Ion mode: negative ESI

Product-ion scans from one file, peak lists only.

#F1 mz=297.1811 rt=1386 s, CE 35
strong (>30%): 297.1805 183.0290
medium (5-30%): 184.0371
weak (<5%): 233.2128 228.9244 217.1072 198.0540 197.0460 170.0199 166.9397

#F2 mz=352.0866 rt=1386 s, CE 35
strong (>30%): 272.0562
medium (5-30%): 273.0689

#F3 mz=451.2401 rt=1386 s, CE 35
strong (>30%): 383.1858 307.1109 305.0952 243.1433
medium (5-30%): 432.2826 414.2246 408.0554 393.2008 384.1893 383.2741 372.2484 372.0852 371.1810 371.1445 369.1631 353.2109 351.1928 241.1274

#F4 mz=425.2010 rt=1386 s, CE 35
strong (>30%): 365.1738 346.2316 343.2205 325.2083 315.2230
medium (5-30%): 410.1753 407.3148 366.1771 344.2196 326.2120 310.1834 307.1959 297.2107 271.1927 262.1333 257.1757 241.1794 189.1068

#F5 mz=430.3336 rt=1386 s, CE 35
strong (>30%): 386.3392 363.2123
medium (5-30%): 413.2168 400.2219 394.2052 393.2018 387.3426 370.2087 369.2002 363.2503 261.1557 187.1120
weak (<5%): 399.2188 385.2218 384.1124 350.2267 304.9392 294.9096

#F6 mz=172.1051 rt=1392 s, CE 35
strong (>30%): 157.0534 156.0060

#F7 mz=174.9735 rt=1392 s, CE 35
strong (>30%): 130.9873
medium (5-30%): 146.9370

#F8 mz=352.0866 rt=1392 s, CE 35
strong (>30%): 272.0634
weak (<5%): 273.0302 273.0080

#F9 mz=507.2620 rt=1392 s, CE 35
strong (>30%): 449.2334
medium (5-30%): 450.1894

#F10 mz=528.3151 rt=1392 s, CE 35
strong (>30%): 448.2730
medium (5-30%): 449.2368

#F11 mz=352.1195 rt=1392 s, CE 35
strong (>30%): 272.1549
medium (5-30%): 273.1587

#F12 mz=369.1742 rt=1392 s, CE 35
strong (>30%): 290.1395 219.9891 218.9857 169.9923 168.9889
medium (5-30%): 369.1738 302.8990 302.8455 302.1430 296.7887 291.1601 290.1758 290.1025 288.1238 243.1961 234.9114 220.0644 118.9920
